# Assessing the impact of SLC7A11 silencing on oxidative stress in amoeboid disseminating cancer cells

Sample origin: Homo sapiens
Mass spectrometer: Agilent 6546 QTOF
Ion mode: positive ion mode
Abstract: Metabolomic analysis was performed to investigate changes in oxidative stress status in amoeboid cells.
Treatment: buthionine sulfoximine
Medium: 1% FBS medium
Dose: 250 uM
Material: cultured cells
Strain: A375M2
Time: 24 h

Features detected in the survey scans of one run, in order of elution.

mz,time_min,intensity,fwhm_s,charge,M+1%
341.152,18.88,6.2e3,4,-,-
776.434,18.88,6.0e3,11,-,-
359.351,18.88,5.8e3,43,-,-
279.169,18.88,5.1e3,5,-,-
1381.818,18.88,4.2e3,21,-,-
701.433,18.88,4.1e3,11,-,-
724.919,18.89,1.8e4,35,2,58
247.072,18.89,1.3e4,8,-,-
166.085,18.89,9.8e3,6,-,-
1293.766,18.89,6.9e3,21,1,48
1206.717,18.89,5.6e3,23,-,-
261.087,18.89,4.5e3,4,-,-
381.086,18.91,1.2e4,6,-,-
193.100,18.91,1.1e4,5,-,-
895.510,18.91,1.1e4,6,1,58
602.445,18.91,9.3e3,6,-,-
913.518,18.91,5.6e3,6,-,-
754.424,18.91,5.4e3,15,1,76
879.515,18.91,4.5e3,4,-,-
702.924,18.91,4.4e3,9,-,-
197.153,18.91,4.1e3,6,-,-
358.348,18.93,1.9e4,41,-,-
678.415,18.93,1.2e4,34,-,-
115.053,18.93,1.0e4,5,-,-
656.403,18.93,9.2e3,27,-,-
722.944,18.93,7.4e3,9,-,-
710.390,18.93,6.9e3,25,-,-
897.523,18.93,6.2e3,7,-,-
397.139,18.93,5.6e3,4,-,-
614.357,18.93,5.5e3,8,-,-
1250.747,18.93,5.4e3,25,-,-
1200.764,18.93,4.7e3,24,1,69
591.374,18.93,4.3e3,37,-,-
442.387,18.94,1.7e4,4,1,28
757.401,18.94,1.6e4,6,-,-
324.325,18.94,7.2e3,14,-,-
327.137,18.94,4.2e3,6,-,-
680.391,18.96,2.0e4,34,-,-
385.377,18.96,1.9e4,9,-,-
558.418,18.96,1.2e4,5,1,32
430.242,18.96,1.0e4,41,-,-
391.209,18.96,1.0e4,5,-,-
703.413,18.96,5.7e3,11,-,-
340.392,18.96,5.2e3,4,-,-
1162.690,18.96,4.7e3,31,-,-
1294.768,18.96,4.7e3,24,-,-
1244.791,18.96,4.5e3,16,-,-
220.144,18.96,4.3e3,4,-,-
280.161,18.98,1.0e4,38,-,-
1249.740,18.98,6.7e3,28,-,-
806.570,18.98,4.9e3,20,-,-
373.198,18.98,4.8e3,4,-,-
804.600,18.98,4.7e3,22,-,-
1205.734,18.98,4.1e3,12,-,-
761.390,18.99,1.8e4,6,1,59
547.249,18.99,1.3e4,5,-,-
542.293,18.99,9.8e3,5,-,-
1205.716,18.99,7.8e3,26,-,-
659.382,18.99,6.3e3,35,-,-
733.552,18.99,6.1e3,51,-,-
1161.689,18.99,6.0e3,32,1,72
1249.759,18.99,4.4e3,14,-,-
522.611,18.99,4.3e3,6,-,-
655.901,19.01,1.3e4,33,-,-
636.365,19.01,1.2e4,31,-,-
113.132,19.01,7.0e3,43,-,-
634.389,19.01,6.5e3,32,-,-
611.875,19.01,4.8e3,33,-,-
579.422,19.01,4.6e3,24,-,-
783.566,19.01,4.6e3,47,-,-
362.924,19.01,4.4e3,48,-,-
269.136,19.03,1.9e4,6,-,-
237.111,19.03,1.7e4,6,-,-
209.116,19.03,1.6e4,7,-,-
121.038,19.03,7.7e3,37,-,-
481.400,19.03,5.6e3,7,-,-
819.510,19.03,5.0e3,36,-,-
755.535,19.03,4.9e3,33,-,-
542.439,19.03,4.3e3,6,-,-
725.426,19.03,4.3e3,6,-,-
456.233,19.04,1.2e4,5,-,-
514.392,19.04,9.7e3,7,-,-
436.340,19.04,8.8e3,48,-,-
631.410,19.04,5.3e3,19,-,-
430.911,19.04,5.2e3,89,-,-
219.173,19.04,5.2e3,10,-,-
179.142,19.04,5.2e3,23,-,-
1293.769,19.04,4.5e3,6,-,-
504.278,19.06,2.4e4,7,1,34
268.299,19.06,8.7e3,4,-,-
293.172,19.06,8.4e3,11,-,-
251.124,19.06,7.9e3,6,-,-
614.354,19.06,5.8e3,16,-,-
457.152,19.06,5.6e3,4,-,-
191.105,19.06,5.3e3,7,-,-
437.343,19.06,5.1e3,35,-,-
557.403,19.06,4.6e3,11,-,-
435.170,19.08,1.8e4,6,1,28
470.366,19.08,1.3e4,7,-,-
265.178,19.08,1.3e4,7,-,-
